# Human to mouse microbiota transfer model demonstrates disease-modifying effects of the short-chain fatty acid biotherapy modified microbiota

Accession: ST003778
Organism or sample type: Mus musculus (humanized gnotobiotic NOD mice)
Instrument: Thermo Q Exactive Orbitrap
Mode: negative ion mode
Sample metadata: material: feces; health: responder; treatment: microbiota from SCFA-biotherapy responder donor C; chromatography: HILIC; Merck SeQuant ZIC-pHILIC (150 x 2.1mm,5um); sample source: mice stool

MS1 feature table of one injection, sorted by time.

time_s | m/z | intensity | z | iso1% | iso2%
294 | 544.260 | 1.2e6 | - | - | -
294 | 405.224 | 1.2e6 | - | - | -
295 | 471.241 | 3.0e6 | - | - | -
295 | 465.323 | 2.9e6 | - | - | -
295 | 251.614 | 2.5e6 | - | - | -
295 | 500.760 | 2.4e6 | 2 | 81 | -
295 | 462.298 | 2.4e6 | - | - | -
295 | 115.076 | 2.2e6 | - | - | -
295 | 393.264 | 2.0e6 | - | - | -
295 | 267.160 | 1.9e6 | - | - | -
295 | 278.103 | 1.9e6 | - | - | -
295 | 466.293 | 1.9e6 | - | - | -
295 | 214.108 | 1.9e6 | - | - | -
295 | 676.337 | 1.8e6 | - | - | -
295 | 504.234 | 1.8e6 | - | - | -
295 | 546.274 | 1.8e6 | - | - | -
295 | 333.147 | 1.7e6 | - | - | -
295 | 458.275 | 1.7e6 | - | - | -
295 | 129.092 | 1.7e6 | - | - | -
295 | 202.595 | 1.6e6 | - | - | -
295 | 611.256 | 1.4e6 | - | - | -
295 | 269.139 | 1.4e6 | - | - | -
295 | 353.196 | 1.4e6 | - | - | -
295 | 334.177 | 1.3e6 | - | - | -
295 | 269.176 | 1.3e6 | - | - | -
295 | 204.593 | 1.3e6 | - | - | -
295 | 227.103 | 1.2e6 | - | - | -
295 | 169.087 | 1.2e6 | - | - | -
295 | 365.196 | 1.2e6 | - | - | -
295 | 219.175 | 1.2e6 | - | - | -
295 | 446.157 | 1.0e6 | - | - | -
295 | 367.176 | 8.1e5 | - | - | -
295 | 173.118 | 7.9e5 | - | - | -
296 | 194.580 | 3.0e6 | - | - | -
296 | 271.155 | 2.9e6 | - | - | -
296 | 293.132 | 2.9e6 | - | - | -
296 | 315.181 | 2.9e6 | - | - | -
296 | 203.083 | 2.8e6 | - | - | -
296 | 330.203 | 2.7e6 | - | - | -
296 | 209.118 | 2.7e6 | - | - | -
296 | 275.132 | 2.7e6 | - | - | -
296 | 389.252 | 2.7e6 | - | - | -
296 | 325.141 | 2.6e6 | - | - | -
296 | 272.093 | 2.5e6 | - | - | -
296 | 300.193 | 2.5e6 | - | - | -
296 | 337.665 | 2.4e6 | - | - | -
296 | 410.193 | 2.4e6 | - | - | -
296 | 299.150 | 2.2e6 | - | - | -
296 | 327.181 | 2.2e6 | - | - | -
296 | 201.113 | 2.2e6 | - | - | -
296 | 253.120 | 2.2e6 | - | - | -
296 | 275.186 | 2.2e6 | - | - | -
296 | 129.056 | 2.2e6 | - | - | -
296 | 244.606 | 2.0e6 | - | - | -
296 | 321.146 | 1.9e6 | - | - | -
296 | 200.093 | 1.9e6 | - | - | -
296 | 444.234 | 1.9e6 | - | - | -
296 | 490.218 | 1.9e6 | - | - | -
296 | 207.086 | 1.8e6 | - | - | -
296 | 255.160 | 1.8e6 | - | - | -
296 | 339.179 | 1.8e6 | - | - | -
296 | 221.614 | 1.7e6 | - | - | -
296 | 374.163 | 1.7e6 | - | - | -
296 | 309.146 | 1.7e6 | - | - | -
296 | 486.223 | 1.6e6 | - | - | -
296 | 199.097 | 1.6e6 | - | - | -
296 | 440.208 | 1.6e6 | - | - | -
296 | 351.217 | 1.6e6 | - | - | -
296 | 403.232 | 1.6e6 | - | - | -
296 | 399.202 | 1.6e6 | - | - | -
296 | 435.176 | 1.5e6 | - | - | -
296 | 355.175 | 1.5e6 | - | - | -
296 | 314.124 | 1.5e6 | - | - | -
296 | 297.170 | 1.5e6 | - | - | -
296 | 375.202 | 1.5e6 | - | - | -
296 | 284.114 | 1.4e6 | - | - | -
296 | 237.124 | 1.4e6 | - | - | -
296 | 443.229 | 1.3e6 | - | - | -
296 | 500.271 | 1.3e6 | - | - | -
296 | 224.093 | 1.3e6 | - | - | -
296 | 309.098 | 1.3e6 | - | - | -
296 | 335.162 | 1.3e6 | - | - | -
296 | 261.170 | 1.2e6 | - | - | -
296 | 277.122 | 1.2e6 | - | - | -
296 | 287.056 | 1.1e6 | - | - | -
296 | 86.352 | 1.1e6 | - | - | -
296 | 86.349 | 1.1e6 | - | - | -
296 | 365.169 | 1.1e6 | - | - | -
296 | 337.093 | 1.1e6 | - | - | -
296 | 232.606 | 1.1e6 | - | - | -
296 | 310.129 | 1.1e6 | - | - | -
296 | 401.193 | 9.4e5 | - | - | -
296 | 227.093 | 7.8e5 | - | - | -
297 | 281.140 | 3.0e6 | - | - | -
297 | 353.172 | 2.4e6 | - | - | -
297 | 289.165 | 2.1e6 | - | - | -
297 | 319.212 | 2.0e6 | - | - | -
297 | 157.087 | 2.0e6 | - | - | -
297 | 231.588 | 1.9e6 | - | - | -
297 | 315.157 | 1.8e6 | - | - | -
297 | 392.180 | 1.7e6 | - | - | -
297 | 211.098 | 1.7e6 | - | - | -
297 | 429.246 | 1.6e6 | - | - | -
297 | 503.250 | 1.5e6 | - | - | -
297 | 404.195 | 1.5e6 | - | - | -
297 | 259.119 | 1.5e6 | - | - | -
297 | 266.127 | 1.4e6 | - | - | -
297 | 213.113 | 1.1e6 | - | - | -
297 | 130.087 | 1.1e6 | - | - | -
297 | 442.196 | 1.1e6 | - | - | -
297 | 180.108 | 1.0e6 | - | - | -
297 | 407.147 | 9.7e5 | - | - | -
298 | 465.235 | 1.5e6 | - | - | -
298 | 174.097 | 1.5e6 | - | - | -
298 | 185.106 | 1.5e6 | - | - | -
298 | 253.144 | 1.4e6 | - | - | -
298 | 182.082 | 1.3e6 | - | - | -
298 | 405.160 | 1.3e6 | - | - | -
298 | 436.208 | 1.1e6 | - | - | -
299 | 316.187 | 1.2e6 | - | - | -
299 | 426.160 | 9.4e5 | - | - | -
300 | 371.219 | 2.7e6 | - | - | -
300 | 293.151 | 1.1e6 | - | - | -
301 | 350.124 | 7.9e5 | - | - | -
301 | 267.087 | 6.6e5 | - | - | -
301 | 335.125 | 6.4e5 | - | - | -
301 | 355.152 | 5.8e5 | - | - | -
301 | 229.119 | 5.8e5 | - | - | -
302 | 465.302 | 1.3e6 | 1 | 26 | -
302 | 328.236 | 8.8e5 | - | - | -
302 | 281.067 | 6.7e5 | - | - | -
302 | 263.058 | 6.6e5 | - | - | -
302 | 213.186 | 5.9e5 | - | - | -
302 | 360.109 | 5.8e5 | - | - | -
302 | 486.330 | 4.8e5 | - | - | -
303 | 238.072 | 1.3e6 | - | - | -
303 | 329.067 | 6.0e5 | - | - | -
303 | 290.116 | 5.4e5 | - | - | -
303 | 306.252 | 5.0e5 | - | - | -
303 | 361.139 | 4.0e5 | - | - | -
304 | 254.102 | 1.5e6 | - | - | -
304 | 347.136 | 1.3e6 | - | - | -
304 | 348.109 | 5.9e5 | - | - | -
304 | 270.097 | 9.6e5 | - | - | -
304 | 478.293 | 7.4e5 | - | - | -
304 | 549.237 | 6.0e5 | - | - | -
304 | 274.129 | 5.8e5 | - | - | -
304 | 352.139 | 5.7e5 | - | - | -
304 | 125.061 | 5.0e5 | - | - | -
304 | 275.161 | 4.1e5 | - | - | -
304 | 228.205 | 3.7e5 | - | - | -
304 | 230.139 | 3.6e5 | - | - | -
305 | 236.056 | 2.5e6 | - | - | -
305 | 269.624 | 8.0e5 | - | - | -
305 | 480.307 | 5.5e5 | - | - | -
305 | 285.112 | 5.2e5 | - | - | -
305 | 251.113 | 4.9e5 | - | - | -
305 | 314.108 | 4.4e5 | - | - | -
305 | 285.098 | 4.0e5 | - | - | -
305 | 199.089 | 3.5e5 | - | - | -
306 | 291.054 | 7.5e5 | - | - | -
306 | 433.331 | 4.6e5 | - | - | -
307 | 358.197 | 6.8e5 | - | - | -
307 | 472.350 | 5.1e5 | - | - | -
307 | 584.355 | 5.1e5 | - | - | -
307 | 363.217 | 4.9e5 | - | - | -
307 | 476.277 | 4.5e5 | - | - | -
307 | 184.098 | 4.5e5 | - | - | -
307 | 410.230 | 3.2e5 | - | - | -
308 | 329.103 | 7.5e5 | - | - | -
308 | 158.095 | 5.3e5 | - | - | -
308 | 311.126 | 4.1e5 | - | - | -
308 | 243.051 | 4.1e5 | - | - | -
308 | 557.327 | 3.3e5 | - | - | -
309 | 312.144 | 6.6e5 | - | - | -
309 | 266.067 | 4.5e5 | - | - | -
309 | 375.155 | 3.6e5 | - | - | -
310 | 244.082 | 1.4e6 | - | - | -
310 | 280.118 | 5.3e5 | - | - | -
310 | 592.224 | 4.0e5 | - | - | -
310 | 221.083 | 3.9e5 | - | - | -
310 | 451.343 | 2.8e5 | - | - | -
311 | 554.139 | 7.0e5 | - | - | -
311 | 616.222 | 5.1e5 | - | - | -
311 | 361.093 | 4.8e5 | - | - | -
311 | 236.092 | 4.7e5 | - | - | -
311 | 143.071 | 4.5e5 | - | - | -
311 | 279.100 | 4.0e5 | - | - | -
311 | 258.098 | 3.9e5 | - | - | -
311 | 199.170 | 3.4e5 | - | - | -
311 | 261.113 | 3.0e5 | - | - | -
312 | 297.041 | 7.6e5 | - | - | -
312 | 367.102 | 6.9e5 | - | - | -
312 | 230.148 | 4.5e5 | - | - | -
312 | 312.108 | 4.4e5 | - | - | -
312 | 187.097 | 3.9e5 | - | - | -
312 | 352.104 | 3.6e5 | - | - | -
312 | 361.161 | 3.0e5 | - | - | -
313 | 257.139 | 8.2e5 | - | - | -
313 | 322.093 | 7.1e5 | - | - | -
